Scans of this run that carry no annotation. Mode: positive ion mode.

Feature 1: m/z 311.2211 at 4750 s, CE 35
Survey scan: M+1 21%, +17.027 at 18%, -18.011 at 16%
[293.2459,100],[275.2723,17],[181.0736,5],[183.0191,5],[241.1530,4],[179.0500,3],[155.1490,3],[143.0869,3],[253.1147,3],[237.2589,2]
[226.9336,2],[238.9957,2],[167.2179,2],[171.0807,2],[174.9847,1],[123.0011,1],[207.0934,1],[235.0514,1],[215.1856,1],[254.3132,1]

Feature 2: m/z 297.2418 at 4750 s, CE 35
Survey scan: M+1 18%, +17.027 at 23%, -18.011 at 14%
[279.1757,100],[261.2542,6],[239.2732,6],[236.7911,4],[139.0655,3],[219.0221,3],[242.9504,3],[196.9669,2],[123.0367,2],[209.2428,2]
[169.0530,2],[251.1988,2],[211.1036,2],[253.0338,2],[221.2530,1],[212.8883,1],[225.2818,1],[181.0648,1],[148.8736,1]

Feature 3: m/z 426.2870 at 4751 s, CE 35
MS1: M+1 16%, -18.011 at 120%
[408.2637,100],[327.9255,24],[312.3134,23],[377.0378,17],[263.1994,16],[244.9933,16],[179.1122,15],[394.4243,13],[206.1633,13],[339.2962,11]
[391.3714,10],[337.2857,9],[326.2770,7],[349.9465,7],[356.2111,6],[225.1031,6],[356.8954,6],[401.8403,5],[308.2110,5],[372.3613,4]
[270.0603,3]

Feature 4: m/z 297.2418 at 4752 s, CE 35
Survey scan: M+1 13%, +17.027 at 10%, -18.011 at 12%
[279.1851,100],[196.9231,7],[239.1194,6],[237.0978,6],[288.3155,4],[134.9590,2],[241.0437,2],[257.2112,2],[152.8405,2],[125.0098,2]
[177.0317,2],[251.2597,1],[169.1037,1],[139.1197,1],[192.9772,1],[253.2760,1],[279.7861,1],[213.1688,1]

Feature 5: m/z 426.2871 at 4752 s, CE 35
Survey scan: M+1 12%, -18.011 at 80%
[408.1507,100],[391.4243,27],[411.0477,25],[409.0421,19],[383.9089,18],[397.6765,13],[362.7194,13],[139.0153,13],[380.0480,12],[387.2325,11]
[172.9751,11],[390.3611,10],[366.1584,9],[350.1976,7],[283.8550,6],[397.0126,6],[352.9996,6],[354.1760,6],[336.1879,6],[209.1935,5]
[216.0322,5],[283.0739,4],[352.2356,4],[174.9823,4],[211.1787,3],[356.6745,3],[345.1597,3],[312.2192,3],[265.0048,2],[130.9773,2]

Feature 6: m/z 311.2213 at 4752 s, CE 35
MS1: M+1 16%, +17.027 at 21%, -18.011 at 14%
[293.2191,100],[253.1150,4],[143.0974,4],[283.0293,3],[197.0759,3],[238.0616,3],[225.0634,3],[238.9756,3],[165.1228,2],[211.2480,2]
[266.0728,2],[93.0607,2],[264.9541,2],[278.9486,2],[268.2402,2],[194.8380,2],[287.1263,2],[291.0638,1],[181.0980,1],[181.9482,1]
[166.0546,1]

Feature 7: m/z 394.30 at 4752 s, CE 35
[385.2976,100],[377.4518,88],[253.8454,49],[378.3486,37],[319.2907,24],[348.1758,22],[153.1156,20],[146.9675,18],[375.8553,17],[263.9532,14]
[151.0263,13],[137.1534,10],[334.1317,9]

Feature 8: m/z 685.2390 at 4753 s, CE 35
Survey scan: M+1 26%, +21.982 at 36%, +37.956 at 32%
[371.7201,100],[426.8138,88],[399.4102,59],[445.1530,48],[565.1835,48],[457.1971,40],[625.1423,28],[512.1537,25],[505.1838,23],[429.0785,21]
[667.3530,18],[410.4564,16],[490.7626,14],[538.7231,11]

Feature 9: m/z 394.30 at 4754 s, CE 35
[219.2581,100],[289.3009,96],[328.1262,96],[301.2550,84],[348.1577,74],[359.4293,70],[257.0143,65],[236.8607,63],[127.0755,42],[211.0826,36]
[376.2831,24]

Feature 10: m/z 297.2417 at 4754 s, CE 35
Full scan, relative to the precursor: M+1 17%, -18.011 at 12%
[279.2013,100],[239.2111,14],[196.9510,7],[219.1160,5],[261.2317,3],[189.0473,3],[237.1694,3],[288.3017,2],[108.9035,2],[221.2451,2]
[202.9171,2],[152.8214,2],[243.0651,2],[183.1209,1],[211.0002,1],[123.0528,1],[213.1238,1],[157.1085,1],[267.0687,1],[169.0842,1]
[252.2898,1]

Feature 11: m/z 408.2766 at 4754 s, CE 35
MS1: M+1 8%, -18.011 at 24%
[390.2274,100],[323.3283,59],[391.2420,36],[359.3627,36],[341.2790,29],[213.2175,20],[373.1889,18],[372.4298,13],[285.2012,12],[233.1212,11]
[207.1625,11],[305.1710,10],[227.2728,8],[287.0095,8],[283.2202,8],[376.3433,7],[337.3386,7],[349.2289,6],[362.3668,5],[205.1806,5]
[236.2052,5],[117.0883,5],[288.0118,5],[177.0514,5],[183.0358,4],[354.2086,3],[121.1094,3],[195.1411,3],[314.2749,3],[374.1306,3]
[247.1208,2],[358.1411,2],[161.9591,2],[215.0200,1],[289.1063,1]

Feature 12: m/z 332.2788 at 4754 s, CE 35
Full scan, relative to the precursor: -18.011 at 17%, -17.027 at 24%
[297.0202,100],[314.7389,57],[190.8955,54],[209.2345,40],[247.2323,40],[256.2000,39],[181.2137,35],[108.9878,32],[251.9955,32],[135.1293,31]
[302.3653,28],[206.1477,27],[176.9694,27],[212.8786,26],[240.0457,24],[313.7131,24],[238.2077,22],[245.1030,21],[280.7278,20],[237.1718,20]
[248.0760,18],[150.8662,16],[290.2058,16],[173.0798,16],[301.0468,13],[125.1177,13],[329.3850,11],[169.2067,10],[253.2395,10],[117.0107,9]
[187.1445,9],[282.8083,9],[225.2391,7]

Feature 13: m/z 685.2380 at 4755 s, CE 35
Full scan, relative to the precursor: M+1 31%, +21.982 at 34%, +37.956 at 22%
[666.6537,100],[605.7754,83],[667.5549,82],[621.4292,79],[377.4219,71],[433.8713,57],[571.0688,54],[351.1848,46],[484.3146,45],[306.0305,44]
[401.1667,32],[567.7393,32],[648.9615,32],[446.1532,29],[622.5312,27],[619.7692,24],[384.2505,23],[408.1256,22],[618.4014,22],[630.1670,22]
[611.4130,21],[476.4008,20],[490.1477,20],[515.3690,19],[370.1375,16],[392.0560,13],[430.4332,11],[552.6396,11],[343.1186,11],[653.4249,7]

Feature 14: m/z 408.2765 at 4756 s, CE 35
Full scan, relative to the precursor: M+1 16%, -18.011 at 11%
[341.2378,100],[390.2431,56],[323.2886,49],[354.2191,44],[359.1266,39],[373.4153,38],[376.9536,35],[309.0047,31],[219.1778,25],[399.3437,24]
[115.0124,22],[195.0489,18],[286.2429,17],[362.1003,14],[265.0222,13],[270.1763,12],[367.1514,10],[177.0439,10],[351.6872,9],[221.2194,9]
[163.1779,8],[211.0593,8],[196.8507,5],[201.1332,4]

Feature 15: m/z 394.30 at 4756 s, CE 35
[376.2404,100],[377.3369,48],[363.1960,18],[234.2116,15],[322.9894,14],[236.9072,8],[162.9988,7]

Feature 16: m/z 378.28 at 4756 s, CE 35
[360.1832,100],[361.1790,47],[155.0609,17],[136.9920,13],[179.0509,11],[151.0948,9],[211.0560,9],[145.0698,8],[289.0300,8],[247.2981,7]
[277.1196,7],[278.0338,7],[207.0736,6],[307.0710,6],[343.1902,5],[205.1831,5],[140.8200,5],[329.0517,5],[163.1554,4],[157.0224,4]
[252.2291,4],[149.0511,4],[293.3562,4],[135.8534,4],[215.0210,3],[247.9984,3],[135.1362,3],[335.7390,3],[220.9554,3],[147.0675,2]
[124.9852,2],[345.9686,2],[315.0647,2],[167.0462,2],[347.0987,2],[133.0759,2]

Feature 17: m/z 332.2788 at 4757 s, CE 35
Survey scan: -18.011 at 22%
[297.0970,100],[313.9862,86],[190.9249,81],[314.9012,72],[287.1545,48],[243.2855,37],[301.0056,37],[278.7546,26],[165.1602,23],[147.0469,21]
[108.9449,19],[235.9324,18],[247.1927,17],[261.2856,16],[219.1499,15],[271.8114,14],[135.1514,14],[237.0894,14],[217.2206,14],[265.3096,13]
[232.0602,12],[283.1894,12],[241.8599,11],[266.1754,9],[127.1568,9],[168.8766,9],[140.8821,8],[123.0796,6],[255.1282,6],[226.1781,5]
[151.0125,5],[210.9940,5],[258.7593,5],[177.0180,5],[161.1523,5]

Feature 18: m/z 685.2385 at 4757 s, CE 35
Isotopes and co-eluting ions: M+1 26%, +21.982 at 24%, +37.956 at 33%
[667.1763,100],[488.4591,53],[669.8843,41],[570.3460,39],[555.4409,38],[609.3422,18],[379.3388,17],[415.3139,16],[649.3692,15],[643.9681,11]
[311.2578,10],[636.3888,9],[638.7719,7],[341.2546,7],[365.3092,6],[586.6279,6],[667.9617,6]

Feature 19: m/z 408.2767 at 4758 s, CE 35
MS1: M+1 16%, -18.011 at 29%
[390.2381,100],[341.2961,69],[323.2929,52],[391.1411,25],[238.0939,13],[337.3391,13],[265.1931,13],[197.1443,12],[367.1445,12],[245.1777,11]
[297.7318,10],[281.1241,10],[282.7684,10],[164.9476,10],[278.9389,10],[376.8890,10],[259.1238,8],[257.2503,8],[194.9748,7],[285.2726,7]
[358.3849,6],[354.1435,6],[155.0477,6],[399.4124,6],[253.0777,6],[223.1458,6],[139.1749,6],[363.2094,6],[171.0437,6],[207.2350,6]
[173.0057,6],[212.1436,5],[355.3581,5],[295.2435,5],[249.2772,5],[373.3013,4]

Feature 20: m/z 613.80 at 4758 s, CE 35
[596.0772,100],[566.8093,63],[515.4900,36],[597.1583,34],[577.7075,29],[517.3196,23],[605.8701,20],[434.0283,20],[521.5855,19],[333.2029,19]
[576.9782,18],[229.2471,15],[610.4008,11],[553.1750,11],[279.1272,9],[428.2764,7],[311.0335,6]

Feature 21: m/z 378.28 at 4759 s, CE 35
[360.1067,100],[361.1046,92],[288.9605,24],[123.1527,22],[142.9082,21],[369.4482,20],[267.0549,18],[333.9971,16],[165.1142,16],[373.2434,16]
[134.8980,15],[354.0002,15],[207.0695,14],[342.7176,13],[131.0258,12],[153.0995,11],[251.2074,11],[329.3663,10],[277.2380,9],[168.9267,9]
[249.7917,9],[333.2006,8],[325.2978,7],[328.2454,7],[334.6664,7],[310.8986,7],[224.8490,6],[306.3051,6],[217.0537,6],[179.1742,6]
[155.1943,6],[139.1267,6],[237.2226,5],[279.3351,5],[141.0988,5],[170.9034,5]

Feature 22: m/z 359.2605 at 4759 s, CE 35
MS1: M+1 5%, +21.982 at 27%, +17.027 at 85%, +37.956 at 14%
[342.2624,100],[311.0284,33],[275.2353,29],[252.2503,24],[253.2839,21],[251.1663,20],[126.9994,18],[239.1939,17],[235.0591,16],[247.1603,13]
[146.9755,12],[179.1220,12],[343.1319,11],[135.1813,11],[155.0595,11],[199.2388,10],[149.1693,9],[329.1843,8],[314.1694,8],[218.0256,8]
[225.0898,8],[217.1400,8],[188.8223,7],[158.9513,7],[139.1537,7],[191.0774,7],[193.0520,6],[308.8819,6],[200.9556,5],[169.1281,5]
[249.0956,5],[289.3518,5],[173.9615,5],[130.9514,5],[293.2695,5],[160.8480,4]

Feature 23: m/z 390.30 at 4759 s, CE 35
[341.2503,100],[359.1583,13],[372.9671,5],[323.3892,4],[209.0735,3],[224.7784,3],[259.1081,2],[246.1056,2],[267.8271,1],[328.9260,1]
[191.1200,1],[285.3101,1],[355.1397,1],[211.1631,1]

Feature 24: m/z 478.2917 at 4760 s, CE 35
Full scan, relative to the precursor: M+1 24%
[337.3067,100],[460.2625,7]

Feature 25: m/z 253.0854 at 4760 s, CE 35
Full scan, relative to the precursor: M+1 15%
[151.0165,100],[235.1688,42],[217.1235,26],[225.2296,21],[134.9803,11],[159.1366,10],[239.2440,10],[229.0935,10],[141.1065,9],[231.8522,9]
[238.0435,8],[211.0457,7],[167.1130,6],[183.1906,6],[142.1340,5],[197.1416,5],[169.1470,4],[193.0777,4],[184.0903,3],[154.8631,3]
[190.1709,3],[127.0110,3],[223.9582,3],[129.0233,2],[208.0367,2],[175.2171,2],[108.8622,2]

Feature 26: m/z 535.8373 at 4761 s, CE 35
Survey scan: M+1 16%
[517.4937,100],[507.2360,52],[516.5554,49],[473.7835,38],[447.4457,29],[403.9433,29],[415.3997,27],[303.1249,27],[421.1088,26],[432.9648,25]
[352.2028,25],[499.1004,23],[330.1017,23],[423.0273,22],[274.9889,20],[304.8428,19],[490.1807,16],[317.1311,14],[427.6647,12],[493.4556,8]
[192.1219,7]

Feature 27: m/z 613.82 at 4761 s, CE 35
[595.8096,100],[423.4784,37],[491.1014,36],[335.3204,29],[596.4705,27],[270.1058,24],[570.5391,23],[577.2232,22],[594.9782,22],[511.3890,21]
[270.9684,19],[447.4050,18],[572.7894,18],[325.8466,15],[594.2114,12],[396.3704,7]

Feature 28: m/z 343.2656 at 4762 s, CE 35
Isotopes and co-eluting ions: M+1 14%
[325.2915,100],[307.2660,3]

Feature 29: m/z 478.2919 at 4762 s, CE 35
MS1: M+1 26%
[337.3985,100],[460.2157,7],[433.4817,1]

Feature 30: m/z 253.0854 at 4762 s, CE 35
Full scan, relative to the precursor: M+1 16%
[235.0889,100],[151.0845,72],[225.2013,24],[217.2781,16],[238.0775,16],[197.0045,13],[140.8386,9],[128.9294,9],[183.0952,9],[185.0976,8]
[231.7852,8],[210.9080,6],[199.0930,5],[137.0503,5],[207.2303,5],[159.0876,5],[105.0807,5],[121.0182,4],[104.0053,4],[179.0299,4]
[191.1756,3],[126.8842,3],[182.1087,3],[154.9400,3],[193.1977,3],[146.0158,2],[139.1001,2],[230.7489,2],[165.1890,2],[167.0569,2]
[99.0992,2],[210.1801,2],[226.1036,1]

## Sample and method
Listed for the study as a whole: food metagenome, blank sample
Instrument: LTQ-FT (Thermo Fisher Scientific)
Sample: organism: food metagenome; food: Liquid milk
Dataset: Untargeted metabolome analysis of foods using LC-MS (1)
